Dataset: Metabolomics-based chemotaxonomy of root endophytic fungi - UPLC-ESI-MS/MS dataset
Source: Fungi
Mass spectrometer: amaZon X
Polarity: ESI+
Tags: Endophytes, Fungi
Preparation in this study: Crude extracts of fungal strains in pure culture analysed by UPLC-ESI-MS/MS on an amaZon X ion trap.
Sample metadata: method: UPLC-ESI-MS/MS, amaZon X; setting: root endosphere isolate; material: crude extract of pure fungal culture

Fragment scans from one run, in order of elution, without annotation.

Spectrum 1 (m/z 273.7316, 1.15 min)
258.185 Th / 15
255.992 Th / 12
255.073 Th / 61
245.113 Th / 38
242.029 Th / 100
226.951 Th / 12
212.155 Th / 12
187.016 Th / 13
174.918 Th / 14
158.999 Th / 17

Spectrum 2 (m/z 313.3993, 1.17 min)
305.835 Th / 33
297.190 Th / 35
296.260 Th / 74
295.294 Th / 45
295.072 Th / 100
294.022 Th / 33
285.069 Th / 36
226.132 Th / 35
195.026 Th / 34
123.144 Th / 34

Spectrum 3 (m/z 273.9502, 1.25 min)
257.049 Th / 7
256.026 Th / 27
255.073 Th / 16
249.024 Th / 5
245.097 Th / 8
243.086 Th / 5
242.025 Th / 100
227.122 Th / 12
212.973 Th / 8
193.010 Th / 6

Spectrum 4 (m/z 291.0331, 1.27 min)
273.067 Th / 100
270.807 Th / 11
231.066 Th / 17
227.104 Th / 16
212.968 Th / 24
195.011 Th / 19
193.008 Th / 54
181.029 Th / 10
169.044 Th / 20
123.131 Th / 35

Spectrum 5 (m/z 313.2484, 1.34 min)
298.059 Th / 36
296.196 Th / 100
295.316 Th / 60
294.967 Th / 56
293.007 Th / 37
257.263 Th / 63
243.016 Th / 41
237.179 Th / 46
209.031 Th / 59
123.128 Th / 59

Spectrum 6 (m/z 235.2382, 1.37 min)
215.161 Th / 47
192.053 Th / 26
191.151 Th / 39
189.080 Th / 100
176.155 Th / 27
173.114 Th / 26
165.142 Th / 22
161.073 Th / 23
158.991 Th / 26
148.991 Th / 29

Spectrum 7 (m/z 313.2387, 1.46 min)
296.246 Th / 100
295.193 Th / 61
294.323 Th / 66
293.919 Th / 74
283.911 Th / 93
279.125 Th / 74
278.865 Th / 91
257.187 Th / 56
253.201 Th / 81
191.022 Th / 83

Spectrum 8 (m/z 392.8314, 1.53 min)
375.304 Th / 33
370.695 Th / 21
333.029 Th / 24
282.039 Th / 28
279.046 Th / 32
269.270 Th / 21
269.017 Th / 30
268.161 Th / 100
267.173 Th / 37
148.975 Th / 79

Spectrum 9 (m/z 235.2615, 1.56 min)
217.048 Th / 82
214.997 Th / 60
192.078 Th / 43
189.132 Th / 100
185.834 Th / 19
176.164 Th / 27
158.966 Th / 60
157.082 Th / 21
151.147 Th / 43
109.053 Th / 22

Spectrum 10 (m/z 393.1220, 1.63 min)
377.264 Th / 14
375.927 Th / 25
372.274 Th / 14
335.137 Th / 27
279.060 Th / 25
269.090 Th / 32
268.156 Th / 100
267.064 Th / 28
265.175 Th / 15
211.025 Th / 15

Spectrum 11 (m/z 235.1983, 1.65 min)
233.179 Th / 25
217.005 Th / 100
215.013 Th / 39
192.052 Th / 34
189.058 Th / 28
173.006 Th / 38
163.160 Th / 46
150.928 Th / 35
149.022 Th / 36
135.095 Th / 26

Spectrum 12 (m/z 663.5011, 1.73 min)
647.010 Th / 9
644.992 Th / 10
608.342 Th / 27
607.329 Th / 100
603.150 Th / 10
585.429 Th / 9
552.188 Th / 33
551.272 Th / 81
496.217 Th / 27
495.194 Th / 25

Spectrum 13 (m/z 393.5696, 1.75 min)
377.293 Th / 31
376.224 Th / 49
376.001 Th / 18
375.241 Th / 21
370.753 Th / 17
309.179 Th / 22
269.150 Th / 41
268.104 Th / 100
267.065 Th / 29
251.146 Th / 20

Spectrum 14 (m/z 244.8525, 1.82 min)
227.151 Th / 42
226.058 Th / 34
225.033 Th / 93
223.897 Th / 26
217.865 Th / 25
217.064 Th / 62
215.111 Th / 100
201.026 Th / 34
149.084 Th / 40
136.896 Th / 32

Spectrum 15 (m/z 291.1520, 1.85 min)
274.069 Th / 17
273.018 Th / 100
271.085 Th / 29
255.023 Th / 9
230.962 Th / 9
221.017 Th / 14
194.955 Th / 29
192.959 Th / 43
167.035 Th / 12
123.077 Th / 28

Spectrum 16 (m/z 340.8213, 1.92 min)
322.187 Th / 69
322.007 Th / 47
321.203 Th / 100
309.897 Th / 31
285.250 Th / 43
281.058 Th / 71
265.118 Th / 85
239.083 Th / 45
227.217 Th / 38
210.959 Th / 38

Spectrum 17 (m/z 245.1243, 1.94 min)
242.803 Th / 28
227.085 Th / 31
225.074 Th / 44
216.011 Th / 13
215.133 Th / 100
201.043 Th / 13
199.055 Th / 30
175.147 Th / 18
161.084 Th / 13
135.175 Th / 17

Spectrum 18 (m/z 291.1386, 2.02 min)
273.011 Th / 100
254.928 Th / 28
243.076 Th / 24
226.980 Th / 24
225.037 Th / 17
195.002 Th / 38
192.987 Th / 72
189.084 Th / 21
180.959 Th / 17
123.106 Th / 77

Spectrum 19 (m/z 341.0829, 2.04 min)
323.942 Th / 59
323.113 Th / 45
322.125 Th / 91
321.276 Th / 37
296.987 Th / 37
265.300 Th / 79
259.085 Th / 61
247.168 Th / 100
217.137 Th / 74
175.116 Th / 34

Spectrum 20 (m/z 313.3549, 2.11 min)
296.248 Th / 100
295.202 Th / 81
293.886 Th / 35
293.049 Th / 53
287.959 Th / 44
285.887 Th / 31
216.229 Th / 32
173.085 Th / 43
148.960 Th / 44
132.080 Th / 34

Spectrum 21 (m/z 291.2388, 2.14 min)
274.049 Th / 18
273.037 Th / 100
266.878 Th / 8
245.043 Th / 8
194.982 Th / 9
193.007 Th / 20
162.866 Th / 6
161.098 Th / 6
151.033 Th / 8
123.070 Th / 12

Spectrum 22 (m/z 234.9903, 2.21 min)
231.835 Th / 33
218.928 Th / 24
217.008 Th / 100
215.848 Th / 85
207.084 Th / 48
205.133 Th / 87
188.991 Th / 81
175.053 Th / 20
163.123 Th / 42
157.053 Th / 20

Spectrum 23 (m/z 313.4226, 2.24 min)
302.084 Th / 70
296.226 Th / 70
295.160 Th / 100
294.928 Th / 53
267.959 Th / 51
267.054 Th / 56
253.132 Th / 53
228.241 Th / 65
221.072 Th / 70
113.085 Th / 61

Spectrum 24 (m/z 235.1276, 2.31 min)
233.053 Th / 31
217.004 Th / 39
215.142 Th / 51
207.110 Th / 22
205.089 Th / 19
191.046 Th / 50
189.090 Th / 100
164.990 Th / 26
163.083 Th / 20
161.147 Th / 32

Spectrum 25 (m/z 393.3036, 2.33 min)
376.205 Th / 38
372.852 Th / 23
351.070 Th / 31
335.141 Th / 52
324.806 Th / 21
269.092 Th / 86
268.074 Th / 100
249.123 Th / 27
221.113 Th / 22
211.111 Th / 32

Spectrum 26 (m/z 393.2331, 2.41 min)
376.183 Th / 42
375.885 Th / 24
335.239 Th / 33
305.075 Th / 31
285.199 Th / 30
269.112 Th / 38
268.171 Th / 100
267.109 Th / 50
251.148 Th / 35
149.107 Th / 29

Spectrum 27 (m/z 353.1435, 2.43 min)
336.135 Th / 24
335.058 Th / 41
334.042 Th / 100
332.037 Th / 23
323.116 Th / 16
312.178 Th / 12
308.135 Th / 21
293.070 Th / 13
284.975 Th / 11
239.092 Th / 11

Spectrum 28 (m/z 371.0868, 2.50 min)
369.410 Th / 35
355.103 Th / 65
353.128 Th / 42
352.029 Th / 48
351.106 Th / 53
334.238 Th / 32
329.000 Th / 28
259.023 Th / 54
215.115 Th / 27
129.083 Th / 100

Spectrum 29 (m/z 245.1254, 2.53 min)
227.111 Th / 41
225.239 Th / 19
221.272 Th / 19
216.058 Th / 19
215.159 Th / 23
215.059 Th / 100
209.057 Th / 16
201.069 Th / 48
200.022 Th / 19
173.053 Th / 13

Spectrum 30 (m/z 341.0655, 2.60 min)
323.120 Th / 92
321.155 Th / 76
314.178 Th / 66
308.277 Th / 52
303.834 Th / 67
297.238 Th / 100
257.148 Th / 59
247.741 Th / 62
205.001 Th / 54
133.112 Th / 61
